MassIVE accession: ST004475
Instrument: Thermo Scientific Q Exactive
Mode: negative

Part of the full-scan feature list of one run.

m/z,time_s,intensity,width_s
265.075,346,2.2e5,2
259.091,346,1.7e5,2
305.160,346,1.4e5,2
363.202,346,1.4e5,2
421.244,346,1.2e5,2
120.017,346,1.1e5,3
352.213,346,8.1e4,2
277.129,346,7.5e4,2
156.001,346,6.9e4,7
122.024,346,6.2e4,9
283.028,346,3.1e5,4
157.087,346,2.0e5,12
180.957,346,1.0e5,2
297.153,346,9.3e4,3
197.043,346,8.7e4,3
813.014,347,3.5e5,3
346.019,347,2.4e5,2
463.012,347,2.4e5,2
545.015,347,2.0e5,3
969.534,347,1.3e5,4
610.069,347,1.3e5,3
137.991,347,9.8e4,4
895.018,347,3.6e5,2
381.009,347,2.9e5,6
526.987,347,2.1e5,6
209.999,347,1.6e5,13
575.997,347,1.5e5,5
850.524,349,3.1e5,3
141.967,349,2.0e5,3
364.979,349,1.9e5,4
740.003,349,1.7e5,4
82.002,349,1.3e5,5
687.020,349,8.1e4,4
768.521,349,2.9e5,4
636.043,349,2.8e5,8
686.519,349,2.6e5,3
468.709,349,2.2e5,3
171.027,349,1.1e5,8
800.049,349,9.6e4,8
891.526,350,2.7e5,8
282.975,350,2.3e5,4
839.546,350,2.2e5,6
428.022,350,1.7e5,2
897.498,350,3.3e5,15
674.538,350,2.7e5,7
633.541,350,2.5e5,8
715.648,350,1.8e5,5
97.026,350,8.7e4,10
619.020,351,2.8e5,6
140.009,351,2.5e5,2
810.025,351,2.2e5,4
691.187,351,2.2e5,9
604.014,351,2.2e5,12
851.025,351,1.1e5,4
388.273,351,1.0e5,15
85.595,351,7.0e4,11
198.975,351,2.2e5,12
222.983,351,7.0e4,7
701.022,352,2.4e5,4
124.002,352,2.3e5,8
128.005,352,1.8e5,4
783.026,352,6.5e4,4
469.360,352,2.9e5,6
632.523,352,2.6e5,8
140.856,352,2.5e5,10
447.034,352,2.3e5,7
82.003,352,2.1e5,2
608.991,352,1.7e5,6
387.784,352,1.6e5,9
577.549,352,9.5e4,12
633.553,352,8.9e4,4
223.915,352,7.5e4,11
714.424,353,1.8e5,7
444.984,354,2.9e5,11
554.040,354,3.2e5,10
973.026,354,3.2e5,7
822.005,354,2.2e5,6
157.012,354,2.0e5,8
140.749,354,7.6e4,6
365.031,355,2.5e5,8
304.945,355,5.3e4,6
553.011,356,2.3e5,5
226.027,356,2.2e5,8
140.009,356,1.6e5,7
768.521,356,3.4e5,4
203.032,356,2.5e5,11
932.526,356,2.3e5,6
305.100,356,6.0e4,3
223.068,356,5.6e4,4
141.178,357,2.2e5,9
141.048,357,1.8e5,5
140.985,357,1.4e5,9
141.285,357,1.1e5,10
141.077,357,8.1e4,6
610.069,358,2.7e5,11
140.856,358,2.1e5,5
728.021,358,1.4e5,7
851.026,358,1.4e5,4
740.002,359,2.7e5,5
463.012,359,3.7e5,13
119.054,359,1.4e5,2
140.799,359,1.3e5,6
944.005,359,1.3e5,4
222.982,359,1.2e5,4
904.007,360,3.2e5,3
809.522,360,3.1e5,2
591.024,360,2.9e5,8
780.000,360,2.7e5,4
82.003,360,2.0e5,3
472.003,360,1.8e5,6
692.072,360,1.5e5,6
113.993,360,1.4e5,4
769.022,360,1.4e5,6
74.024,360,3.4e5,6
82.003,360,3.2e5,3
627.018,360,1.8e5,6
199.008,360,1.1e5,4
635.014,360,1.0e5,6
130.060,361,2.1e5,6
238.994,361,2.0e5,15
137.991,361,1.4e5,28
428.022,361,2.5e5,8
545.015,361,2.1e5,8
850.523,361,2.1e5,3
986.010,361,1.7e5,6
903.505,361,1.2e5,4
550.620,361,1.2e5,6
575.996,362,1.8e5,11
122.022,363,1.4e5,5
111.045,363,9.7e4,3
697.998,363,2.8e5,3
327.046,363,4.5e4,5
381.009,364,3.6e5,14
459.327,364,3.3e5,11
346.019,364,2.9e5,8
615.994,364,2.3e5,6
709.978,364,1.3e5,4
739.500,364,1.3e5,6
529.069,364,1.3e5,5
750.980,364,1.3e5,4
832.982,364,1.3e5,3
264.016,364,1.2e5,5
780.502,364,1.2e5,4
844.963,364,1.1e5,2
926.965,364,9.4e4,8
529.037,364,4.0e4,5
328.984,364,1.9e5,22
533.991,364,1.4e5,7
346.260,364,1.3e5,7
140.965,365,3.2e5,6
627.975,365,9.1e4,7
140.799,365,8.1e4,7
141.235,365,6.2e4,8
141.046,365,1.3e5,5
140.857,365,1.1e5,8
141.041,366,3.5e5,3
140.994,366,3.0e5,2
97.066,366,1.6e5,3
680.957,366,7.8e4,7
586.973,366,6.9e4,6
550.620,366,6.4e4,4
696.989,366,3.8e4,7
283.028,367,3.4e5,21
566.042,367,1.3e5,4
762.959,367,9.4e4,3
157.012,367,9.3e4,10
532.982,367,9.3e4,2
619.019,367,8.8e4,3
614.985,367,8.7e4,3
194.988,367,8.1e4,2
648.046,367,7.8e4,7
337.187,367,7.2e4,5
319.176,367,7.1e4,10
435.260,367,6.6e4,4
167.071,367,6.6e4,2
403.197,367,3.6e4,8
391.004,367,3.5e4,5
402.037,367,3.6e5,8
417.322,367,2.7e5,57
484.040,367,2.7e5,7
419.228,367,1.5e5,5
137.061,367,9.2e4,8
197.043,367,9.1e4,3
554.006,367,8.7e4,4
202.029,367,7.4e4,5
124.052,367,6.6e4,53
109.030,367,5.6e4,9
151.051,367,4.9e4,7
120.017,368,1.5e5,7
92.034,368,6.9e4,5
395.192,368,6.9e4,8
142.996,368,6.8e4,27
201.020,368,5.9e4,3
131.091,368,5.8e4,42
225.113,368,5.6e4,4
285.026,368,5.6e4,2
219.087,368,5.0e4,6
261.134,368,3.2e4,14
225.994,368,3.6e5,6
307.997,368,2.7e5,11
265.075,368,2.3e5,8
437.239,368,1.7e5,6
238.031,368,1.6e5,10
352.213,368,1.1e5,6
495.281,368,9.6e4,7
163.024,368,7.6e4,7
391.071,368,6.9e4,3
359.171,368,6.6e4,4
153.056,368,6.5e4,6
361.223,368,6.1e4,4
338.998,368,5.9e4,10
491.286,368,5.8e4,6
329.160,368,5.7e4,6
211.059,368,5.5e4,3
435.202,368,5.3e4,5
235.121,368,5.0e4,3
569.317,368,5.0e4,6
382.013,368,5.0e4,6
395.228,368,4.9e4,5
122.037,368,4.7e4,2
94.981,369,2.9e5,10
97.066,369,1.8e5,5
246.042,369,1.6e5,5
168.066,369,1.3e5,6
453.234,369,1.3e5,4
241.108,369,1.2e5,7
111.045,369,1.1e5,6
391.197,369,1.1e5,3
375.202,369,1.1e5,7
299.150,369,1.0e5,5
519.347,369,1.0e5,12
277.129,369,9.7e4,4
335.171,369,8.7e4,4
171.027,369,8.1e4,14
273.134,369,7.9e4,4
321.192,369,7.7e4,5
403.233,369,7.7e4,6
377.182,369,7.6e4,5
393.213,369,7.1e4,6
435.223,369,6.9e4,6
291.145,369,6.7e4,5
479.286,369,6.6e4,4
389.218,369,6.6e4,4
401.218,369,6.5e4,7
431.228,369,6.5e4,5
387.202,369,6.1e4,5
184.098,369,5.8e4,5
327.181,369,4.8e4,6
231.087,369,4.7e4,3
509.295,369,4.1e4,5
245.139,369,4.0e4,3
164.039,369,2.4e5,9
379.197,369,1.9e5,7
259.091,369,1.6e5,3
305.160,369,1.5e5,6
165.028,369,1.2e5,3
361.187,369,1.1e5,6
309.068,369,1.1e5,4
493.265,369,9.8e4,3
321.155,369,9.6e4,8
477.270,369,9.5e4,6
215.065,369,9.1e4,3
180.038,369,9.1e4,6
116.043,369,7.8e4,3
137.036,369,7.7e4,24
331.176,369,7.5e4,5
217.108,369,7.4e4,6
417.213,369,7.3e4,3
197.048,369,7.2e4,3
461.275,369,7.1e4,3
359.207,369,6.6e4,6
215.115,369,6.5e4,4
97.029,369,6.3e4,191
141.058,369,6.3e4,3
221.155,369,6.0e4,4
335.089,369,5.3e4,4
463.255,369,5.2e4,6
146.024,369,5.0e4,13
94.972,369,4.8e4,7
140.009,369,4.6e4,10
415.233,369,4.6e4,6
177.092,369,4.5e4,3
519.317,369,4.2e4,7
139.051,369,3.9e4,5
119.035,370,3.4e5,18
159.002,370,3.3e5,5
311.168,370,2.1e5,12
230.039,370,2.0e5,7
99.045,370,1.8e5,7
363.202,370,1.8e5,9
333.155,370,1.3e5,6
421.244,370,1.3e5,7
317.160,370,1.3e5,7
449.239,370,1.2e5,4
297.153,370,1.0e5,6
433.244,370,1.0e5,4
193.065,370,9.7e4,5
244.130,370,9.3e4,3
373.187,370,8.6e4,5
377.218,370,8.5e4,5
95.050,370,8.4e4,6
460.330,370,8.2e4,10
196.011,370,7.4e4,4
243.124,370,7.1e4,5
357.192,370,7.0e4,5
301.166,370,6.7e4,7
345.192,370,6.4e4,3
232.975,370,6.2e4,23
405.213,370,6.2e4,6
303.181,370,6.1e4,5
249.016,370,6.0e4,3
511.275,370,6.0e4,6
507.280,370,5.2e4,8
153.092,370,5.1e4,7
289.129,370,4.6e4,5
535.311,370,4.6e4,5
195.102,370,4.5e4,7
235.181,370,4.4e4,3
149.060,370,4.4e4,21
459.260,370,4.3e4,6
403.264,370,4.2e4,10
447.260,370,4.2e4,4
343.176,370,3.7e4,3
125.061,370,3.6e4,6
224.165,371,1.1e5,9
163.062,371,7.9e4,2
275.150,371,7.6e4,7
150.056,371,6.7e4,10
87.020,371,6.4e4,17
139.077,371,6.2e4,3
213.964,371,6.1e4,3
347.171,371,5.3e4,9
245.103,371,5.0e4,5
121.066,371,4.2e4,4
158.082,371,3.9e4,6
326.187,371,3.8e4,5
147.030,371,3.8e4,5
141.967,371,8.7e4,8
82.003,371,6.2e4,4
134.036,371,4.0e4,13
156.075,371,3.4e4,4
144.066,371,3.2e4,3
99.047,372,8.4e4,46
239.060,372,5.3e4,25
135.051,372,4.5e4,7
163.941,372,4.4e4,15
598.954,372,3.8e4,3
141.195,372,3.6e4,5
103.957,372,3.6e5,33
105.955,372,1.7e5,32
222.914,372,1.1e5,3
215.051,372,8.5e4,9
347.103,372,8.2e4,10
128.045,372,7.9e4,43
320.092,372,6.2e4,6
243.010,372,4.8e4,193
148.970,373,7.0e4,6
418.325,373,6.4e4,15
516.951,373,5.0e4,10
213.077,373,4.8e4,198
122.061,373,3.7e4,16
120.977,373,3.6e4,7
135.045,373,1.4e5,200
148.906,373,1.2e5,3
156.912,373,9.5e4,30
235.973,373,5.0e4,26
300.009,373,4.3e4,12
166.051,373,3.6e4,22
156.067,373,3.4e4,35
125.036,373,3.3e4,44
119.947,373,3.3e4,7
165.056,373,3.3e4,13
114.020,374,6.1e4,6
148.950,374,4.9e4,29
112.999,374,4.0e4,25
158.910,374,3.9e4,13
108.046,374,3.7e4,17
104.021,375,3.7e5,19
130.061,375,2.6e5,70
101.981,375,9.9e4,8
164.072,375,9.1e4,49
147.963,375,4.6e4,5
167.065,375,3.7e4,6
158.989,375,1.3e5,27
450.979,375,6.8e4,12
164.042,375,6.6e4,17
94.965,375,3.6e4,10
158.939,376,2.9e5,16
165.038,376,1.4e5,19
103.025,376,5.1e4,6
434.948,376,4.1e4,16
88.004,376,2.1e5,22
119.976,376,1.2e5,15
253.086,376,1.2e5,12
117.929,376,5.5e4,11
152.035,376,4.1e4,36
142.925,376,3.3e4,13
152.919,377,5.7e4,19
161.936,377,4.2e4,14
125.043,377,3.2e4,19
